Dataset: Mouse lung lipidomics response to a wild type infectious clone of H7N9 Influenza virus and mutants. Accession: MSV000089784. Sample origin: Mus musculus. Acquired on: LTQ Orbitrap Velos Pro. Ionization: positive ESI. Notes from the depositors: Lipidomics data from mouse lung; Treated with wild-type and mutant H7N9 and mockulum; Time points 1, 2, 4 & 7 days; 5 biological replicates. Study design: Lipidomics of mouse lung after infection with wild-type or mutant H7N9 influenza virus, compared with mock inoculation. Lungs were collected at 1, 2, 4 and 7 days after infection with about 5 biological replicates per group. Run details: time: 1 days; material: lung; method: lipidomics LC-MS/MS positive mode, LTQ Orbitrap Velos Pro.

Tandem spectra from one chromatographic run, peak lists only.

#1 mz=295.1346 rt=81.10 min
278.268 12; 277.193 92; 276.277 5; 267.270 5; 263.237 3; 259.184 15; 253.105 4; 252.126 3; 251.208 4; 249.228 7; 241.111 4; 239.204 5; 238.141 5; 237.071 100; 235.120 13; 221.127 6; 207.078 5; 195.141 3; 193.218 5; 183.149 3; 181.174 3; 179.081 4; 177.102 5; 149.056 10; 137.085 3; 125.098 3; 123.075 8; 109.094 3

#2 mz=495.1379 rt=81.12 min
439.201 39; 383.139 21; 327.076 4; 259.064 100; 100.112 2

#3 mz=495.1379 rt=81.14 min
477.406 11; 476.389 6; 450.349 3; 449.231 3; 439.246 42; 437.312 2; 435.310 4; 259.024 100

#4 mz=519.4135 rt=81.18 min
503.180 11; 502.332 22; 501.437 100; 500.535 9; 484.379 7; 483.455 17; 477.373 9; 475.434 8; 474.419 6; 473.556 7; 462.435 7; 461.135 34; 459.424 28; 458.743 5; 457.427 5; 445.418 16; 431.227 6; 420.282 13; 419.367 10; 417.299 6; 403.243 9; 387.320 6; 375.283 7; 329.176 5; 313.215 10; 305.211 6; 255.162 12; 123.121 5

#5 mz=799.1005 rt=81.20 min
782.769 24; 781.727 100; 780.733 66; 763.755 20; 756.683 13; 755.591 21; 741.694 12; 740.730 38; 739.662 72; 738.819 14; 737.911 14; 711.759 15; 666.978 13; 657.604 20; 653.438 11; 637.504 12; 615.351 15; 605.034 26; 595.271 19; 587.277 15; 553.747 11; 547.392 14; 527.349 10; 525.499 16; 507.319 12; 429.196 19; 410.992 12; 183.974 28

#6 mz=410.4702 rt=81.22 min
393.331 77; 392.358 100; 375.308 13; 374.390 12; 369.148 10; 368.366 4; 366.311 5; 365.327 8; 364.295 5; 353.323 6; 352.358 8; 351.338 14; 350.332 25; 347.241 4; 336.279 8; 325.307 7; 322.361 6; 311.341 12; 293.256 6; 280.181 7; 278.177 5; 267.288 7; 216.991 68; 208.175 4; 180.022 4; 123.098 6; 101.075 4; 100.138 12

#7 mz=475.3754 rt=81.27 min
458.284 12; 457.346 53; 439.455 6; 419.238 100; 418.375 7; 417.220 10; 415.233 10; 401.270 8; 387.216 12; 369.436 4; 363.180 17; 345.173 4; 335.259 9; 321.252 9; 317.099 16; 307.168 13; 303.160 19; 289.099 19; 269.111 5; 255.126 5; 239.051 13; 238.063 12; 237.132 5; 169.125 13; 155.145 11; 149.051 5; 141.033 12; 113.066 6

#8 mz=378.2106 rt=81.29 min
361.222 55; 360.296 100; 359.420 10; 343.248 12; 342.267 12; 336.209 9; 334.130 6; 333.209 15; 321.276 9; 320.275 14; 319.182 14; 318.184 19; 317.017 7; 315.212 13; 289.335 5; 285.010 6; 279.225 7; 248.235 5; 222.237 5; 201.154 6; 195.160 6; 141.142 6; 123.031 13; 113.126 11; 111.131 9; 101.097 8; 100.113 15; 99.051 13

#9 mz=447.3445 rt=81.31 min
430.908 2; 307.134 35; 289.097 100; 148.954 6; 141.046 66; 99.075 16; 85.089 16

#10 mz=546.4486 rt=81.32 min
529.428 21; 528.471 13; 527.539 3; 511.391 4; 488.282 3; 486.508 3; 447.338 100; 445.918 4

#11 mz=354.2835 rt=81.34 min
337.234 30; 175.054 74; 103.070 100

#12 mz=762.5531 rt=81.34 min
607.388 3; 551.325 14; 495.263 26; 439.200 4; 185.076 3; 184.072 72; 124.999 3; 100.112 100

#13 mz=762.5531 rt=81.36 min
745.658 2; 744.746 5; 743.906 2; 663.507 100; 607.444 10; 577.550 3; 183.988 13

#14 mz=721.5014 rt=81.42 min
704.560 11; 703.478 100; 689.557 15; 687.527 16; 685.729 11; 677.692 10; 675.731 14; 665.442 11; 663.475 19; 661.604 63; 660.888 18; 659.739 13; 647.548 13; 646.787 15; 645.598 10; 623.653 14; 597.643 19; 591.461 19; 578.612 12; 573.572 10; 547.572 21; 533.386 13; 531.534 13; 469.210 10; 457.292 11; 439.477 11; 255.058 11; 184.052 21

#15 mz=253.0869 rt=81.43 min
235.165 3; 235.129 2; 217.158 3; 211.152 2; 211.030 22; 195.100 3; 195.035 6; 193.020 3; 193.002 2; 179.067 3; 168.983 100; 150.973 5; 149.132 2; 132.962 14; 126.937 11; 123.116 2; 116.968 6; 109.101 3; 108.926 43; 100.112 6; 95.085 3

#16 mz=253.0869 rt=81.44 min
236.128 5; 235.159 54; 225.174 3; 217.199 8; 211.027 100; 210.170 4; 207.194 7; 197.173 3; 195.006 22; 193.026 18; 179.065 3; 177.074 2; 168.916 9; 165.178 2; 151.157 4; 141.046 2; 125.134 2; 123.110 4; 111.148 3; 59.088 8

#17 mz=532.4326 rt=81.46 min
515.369 100; 514.351 50; 504.504 3; 498.271 3; 497.396 5; 489.434 2; 487.344 5; 476.348 4; 473.970 9; 472.514 18; 471.514 4; 460.270 2; 458.315 2; 456.274 4; 451.310 3; 447.128 8; 444.336 8; 433.393 30; 431.216 3; 420.299 4; 415.435 4; 403.394 2; 386.253 3; 381.217 3; 362.300 2; 345.264 4; 312.683 3; 297.153 2

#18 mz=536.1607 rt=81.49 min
476.865 2; 417.855 10; 415.035 18; 359.027 13; 358.841 2; 355.066 2; 344.975 38; 341.017 8; 326.964 8; 320.919 2; 299.061 100; 281.050 73; 239.094 5; 225.042 8; 223.063 8; 221.083 12; 167.055 16; 149.044 67; 147.065 4; 109.101 2; 100.112 6

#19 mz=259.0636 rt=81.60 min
242.228 57; 241.222 100; 239.238 2; 231.241 23; 226.235 2; 224.149 11; 217.160 75; 215.263 6; 213.148 6; 203.124 13; 201.153 13; 200.123 8; 199.189 36; 193.221 3; 185.017 14; 183.095 2; 181.073 2; 178.995 4; 175.109 18; 173.202 4; 170.188 3; 165.065 2; 161.130 13; 157.074 19; 156.052 4; 125.127 6; 123.088 3; 120.969 4

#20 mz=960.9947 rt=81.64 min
959.422 4; 944.696 14; 943.849 100; 942.899 33; 933.011 4; 925.901 56; 924.966 7; 903.733 5; 902.945 17; 901.535 9; 900.837 32; 890.897 4; 882.002 4; 875.696 9; 873.795 8; 871.626 4; 859.021 7; 858.065 7; 840.701 4; 829.575 8; 828.642 6; 787.410 4; 784.781 4; 761.652 4; 756.720 8; 672.556 4; 489.694 4; 487.406 6

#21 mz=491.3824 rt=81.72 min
482.894 13; 474.371 14; 473.423 100; 472.711 11; 461.227 5; 457.370 4; 456.215 6; 455.265 10; 449.909 15; 447.356 4; 446.348 7; 445.473 4; 435.224 10; 434.304 5; 433.380 15; 432.138 6; 431.358 31; 429.382 6; 417.318 10; 403.339 17; 392.332 17; 391.414 5; 389.416 5; 361.196 8; 333.230 6; 329.219 7; 255.250 4; 195.083 6

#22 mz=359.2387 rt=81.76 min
342.282 54; 341.193 100; 331.272 7; 324.367 10; 315.173 9; 314.238 20; 313.223 23; 311.206 8; 303.317 11; 301.188 16; 299.118 31; 286.234 7; 285.147 16; 271.066 29; 259.146 6; 255.138 6; 245.231 8; 237.136 9; 233.203 8; 219.057 6; 211.166 8; 209.182 9; 197.100 14; 183.118 8; 145.025 7; 139.108 6; 137.049 7; 123.048 17

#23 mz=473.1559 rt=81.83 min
417.217 15; 361.156 8; 346.281 2; 341.153 4; 338.103 2; 331.176 3; 296.940 7; 281.132 3; 271.119 2; 267.119 7; 264.234 2; 255.121 5; 253.141 3; 237.081 36; 209.080 4; 195.035 100; 181.083 3; 170.933 2; 123.041 5; 116.968 21; 103.075 13; 100.112 5; 95.085 2

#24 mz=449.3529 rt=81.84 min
449.355 100; 446.721 5; 431.316 9; 413.916 5; 276.790 4; 165.165 5; 151.147 5; 150.027 10; 149.023 7; 137.132 7; 131.846 5; 123.116 13; 111.118 5; 109.101 11; 103.067 4; 101.128 4; 100.112 6

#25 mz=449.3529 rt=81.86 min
433.189 10; 432.320 17; 431.406 90; 430.780 7; 413.335 7; 407.398 6; 403.371 4; 392.348 6; 391.319 13; 389.428 28; 387.462 4; 375.328 5; 361.395 6; 350.096 4; 345.304 4; 309.237 41; 308.273 33; 307.217 11; 291.209 94; 290.189 100; 289.228 36; 235.181 4; 207.175 4; 151.189 4; 149.110 10; 142.115 70; 141.075 90; 85.085 33

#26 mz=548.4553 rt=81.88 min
548.460 10; 453.461 4; 445.321 4; 323.081 4; 296.854 4; 291.688 4; 274.973 4; 273.787 4; 270.245 6; 234.143 5; 176.005 4; 170.840 4; 134.091 4; 123.117 5; 123.078 5; 101.114 9; 100.112 100; 93.038 4; 92.865 4

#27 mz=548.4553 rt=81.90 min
531.481 58; 530.488 100; 529.628 13; 513.498 18; 512.405 14; 504.557 6; 503.574 6; 502.381 7; 495.187 5; 493.412 8; 490.438 18; 488.412 27; 485.402 8; 475.424 19; 472.423 7; 467.353 5; 449.379 36; 448.346 19; 447.452 6; 432.421 6; 431.337 7; 419.279 5; 418.446 11; 348.256 5; 341.260 10; 306.219 18; 305.219 19; 277.270 4

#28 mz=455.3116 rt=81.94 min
438.285 40; 437.216 100; 419.399 14; 413.425 12; 410.377 8; 409.414 9; 399.284 14; 397.271 32; 395.326 52; 392.303 9; 381.318 20; 367.277 25; 356.348 11; 355.406 12; 353.165 11; 329.151 25; 325.247 22; 315.143 29; 307.310 22; 295.111 18; 281.206 16; 267.092 19; 265.175 21; 251.167 13; 237.046 11; 209.106 23; 197.130 9; 195.103 11

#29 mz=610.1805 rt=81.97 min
418.994 7; 415.035 8; 400.982 12; 355.068 100; 344.975 5; 299.060 21; 285.008 35; 283.261 12; 281.050 18; 266.998 5; 239.094 13; 225.041 2; 221.083 30; 167.054 5; 149.044 18; 100.112 4

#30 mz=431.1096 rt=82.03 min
414.328 5; 413.310 21; 386.180 2; 385.241 2; 373.342 3; 371.120 8; 357.083 4; 343.026 16; 342.092 4; 341.082 3; 321.756 5; 320.894 100; 319.837 4; 318.862 49; 311.313 3; 299.130 3; 237.015 65; 210.988 7; 208.868 10; 125.149 2; 99.033 2

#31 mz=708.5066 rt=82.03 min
708.516 2; 663.451 9; 622.804 18; 607.389 61; 558.948 8; 551.326 100; 550.909 5; 542.881 12; 541.889 2; 540.885 12; 532.896 8; 516.902 10; 514.886 27; 513.889 3; 495.264 60; 452.969 3; 448.803 16; 439.202 4; 430.795 3; 374.849 3; 277.216 2; 184.072 11; 133.085 3; 100.112 6

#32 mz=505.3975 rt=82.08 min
496.980 4; 488.433 21; 487.559 100; 470.428 5; 463.487 4; 460.428 8; 448.210 5; 447.259 27; 446.323 7; 445.409 25; 443.290 7; 435.434 4; 431.378 6; 429.371 12; 425.411 5; 417.743 16; 416.720 7; 403.346 7; 391.375 5; 387.318 5; 375.227 6; 357.107 4; 309.373 5; 271.132 4; 253.242 7; 245.193 4; 179.146 5; 151.195 5

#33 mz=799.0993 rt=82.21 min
781.713 90; 780.782 72; 765.729 14; 763.494 20; 756.682 12; 755.543 29; 753.105 15; 741.774 24; 740.757 49; 739.671 100; 738.700 31; 737.836 10; 725.809 10; 711.698 15; 710.717 13; 699.577 12; 667.633 9; 655.623 10; 654.589 10; 604.978 11; 547.432 14; 533.308 12; 525.398 10; 495.366 10; 451.256 10; 429.232 22; 411.156 15; 183.960 25

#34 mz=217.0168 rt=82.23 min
200.181 12; 199.160 100; 189.136 13; 185.171 16; 183.162 4; 182.097 4; 176.000 64; 175.170 24; 174.108 2; 173.106 70; 161.127 14; 159.064 9; 158.096 36; 157.069 76; 155.019 56; 147.175 8; 143.010 2; 135.076 7; 133.107 3; 129.067 7; 123.035 4; 121.042 5; 114.062 6; 111.153 3; 97.079 3; 95.103 2

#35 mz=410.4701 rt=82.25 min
394.424 5; 393.329 60; 392.369 100; 382.471 6; 375.354 4; 374.401 15; 369.218 12; 368.167 7; 367.181 5; 365.396 9; 353.138 5; 352.229 8; 351.152 12; 350.363 39; 347.333 7; 336.365 5; 323.235 8; 308.221 6; 297.277 5; 295.301 4; 280.272 7; 278.175 4; 267.215 4; 239.223 6; 216.985 76; 123.086 6; 112.971 4; 100.060 10

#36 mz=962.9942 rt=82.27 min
954.193 6; 945.961 100; 944.889 45; 934.007 6; 927.860 20; 927.198 10; 904.939 45; 902.842 22; 900.135 6; 852.024 7; 846.605 8; 782.741 5; 780.780 7; 769.050 6; 767.961 7; 758.395 7; 717.762 8; 707.367 6; 667.418 8; 664.622 5; 661.576 6; 639.287 5; 631.541 5; 629.970 6; 618.563 5; 427.255 6; 380.371 5; 255.107 6

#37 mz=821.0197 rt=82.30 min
803.796 14; 802.699 16; 785.684 2; 784.751 3; 762.662 9; 761.712 6; 760.761 6; 747.625 2; 721.513 4; 703.721 2; 679.685 2; 662.566 2; 628.198 2; 627.014 100; 577.427 2; 575.581 5; 549.489 15; 547.548 5; 523.464 2; 184.072 3

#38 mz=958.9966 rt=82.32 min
942.007 45; 940.816 100; 930.866 9; 917.120 17; 914.661 19; 905.799 8; 901.751 11; 901.027 25; 899.749 17; 898.942 26; 887.662 8; 884.728 9; 871.038 9; 840.802 20; 828.903 10; 813.575 13; 796.645 17; 788.576 9; 785.710 8; 779.644 7; 758.826 9; 754.474 10; 697.013 10; 690.968 8; 688.874 13; 631.599 10; 601.650 14; 598.714 9

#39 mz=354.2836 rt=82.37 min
337.244 31; 175.053 70; 103.075 100

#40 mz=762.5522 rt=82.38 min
607.388 3; 551.325 14; 495.263 25; 439.201 4; 185.076 4; 184.072 78; 124.999 4; 100.112 100

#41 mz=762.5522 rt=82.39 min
745.681 3; 744.697 5; 743.785 2; 702.538 2; 664.426 4; 663.501 100; 607.433 11; 577.558 4; 184.002 12

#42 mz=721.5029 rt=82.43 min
675.830 6; 661.563 6; 653.257 6; 652.445 6; 484.657 5; 353.201 6; 205.107 5; 185.076 17; 184.072 100; 153.058 5; 123.041 11; 100.112 10; 100.041 4; 95.110 5

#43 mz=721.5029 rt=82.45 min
704.604 31; 703.633 100; 702.868 25; 689.630 9; 676.717 13; 675.554 8; 663.613 16; 661.461 76; 647.483 39; 644.488 12; 635.481 8; 633.633 14; 623.705 16; 621.508 11; 605.404 13; 597.513 9; 595.473 21; 591.588 19; 577.463 9; 575.506 12; 561.369 8; 559.466 13; 533.495 17; 527.384 7; 437.112 7; 393.327 9; 327.364 9; 184.061 25

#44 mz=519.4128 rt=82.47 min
510.832 10; 503.288 5; 502.481 25; 501.518 100; 500.562 10; 483.505 12; 475.798 6; 474.468 9; 473.443 9; 462.497 5; 461.313 29; 459.420 26; 457.541 9; 447.327 7; 445.263 14; 443.354 9; 431.427 6; 425.339 6; 420.341 6; 419.457 7; 403.355 5; 387.337 15; 371.293 5; 313.153 10; 281.132 7; 255.197 7; 253.214 8; 195.099 7

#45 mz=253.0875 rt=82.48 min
235.167 6; 217.157 2; 211.151 3; 211.030 25; 195.099 3; 195.035 6; 193.020 2; 179.067 3; 168.983 100; 150.973 5; 150.955 2; 132.962 15; 126.936 12; 123.080 3; 116.968 6; 109.101 3; 108.926 47; 100.112 4; 95.085 3

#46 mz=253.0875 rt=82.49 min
236.067 5; 235.175 64; 225.146 4; 217.259 10; 211.004 100; 207.224 10; 195.068 20; 193.001 21; 179.092 4; 177.196 4; 169.048 7; 151.054 4; 137.152 3; 125.160 3; 123.164 6

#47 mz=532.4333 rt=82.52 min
515.363 100; 514.370 44; 500.449 5; 497.352 12; 496.424 3; 488.371 7; 487.407 11; 486.314 4; 475.535 4; 474.487 10; 473.321 5; 472.482 16; 471.657 10; 458.484 3; 451.322 3; 447.251 6; 444.255 4; 433.379 39; 430.189 3; 413.054 3; 402.292 9; 346.216 5; 341.235 4; 338.146 3; 327.304 6; 326.130 4; 269.204 4; 169.220 4

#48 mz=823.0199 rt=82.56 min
806.654 3; 805.688 21; 804.802 15; 786.847 3; 778.825 3; 765.901 3; 764.871 100; 763.639 16; 762.708 7; 738.516 4; 683.685 3; 661.562 3; 641.458 3; 629.881 3; 629.001 94; 617.632 3; 593.219 3; 591.508 3; 586.792 3; 577.539 9; 575.746 4; 551.573 17; 550.580 6; 549.555 26; 537.454 5; 524.523 4; 523.535 10; 313.218 3

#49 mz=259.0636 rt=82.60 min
242.156 77; 241.101 100; 240.089 4; 232.036 4; 231.126 32; 227.153 8; 216.951 78; 215.213 15; 203.148 13; 201.200 25; 200.123 5; 199.159 30; 198.127 4; 195.067 5; 185.192 7; 175.047 5; 173.080 3; 170.053 4; 165.089 6; 156.964 47; 155.077 7; 153.098 7; 151.191 7; 146.954 5; 145.106 7; 133.177 3; 114.917 8; 76.055 6

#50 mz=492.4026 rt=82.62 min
475.411 10; 448.371 100; 447.420 12; 433.289 4

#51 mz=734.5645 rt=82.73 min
717.647 3; 716.780 12; 716.047 3; 674.596 2; 183.982 100
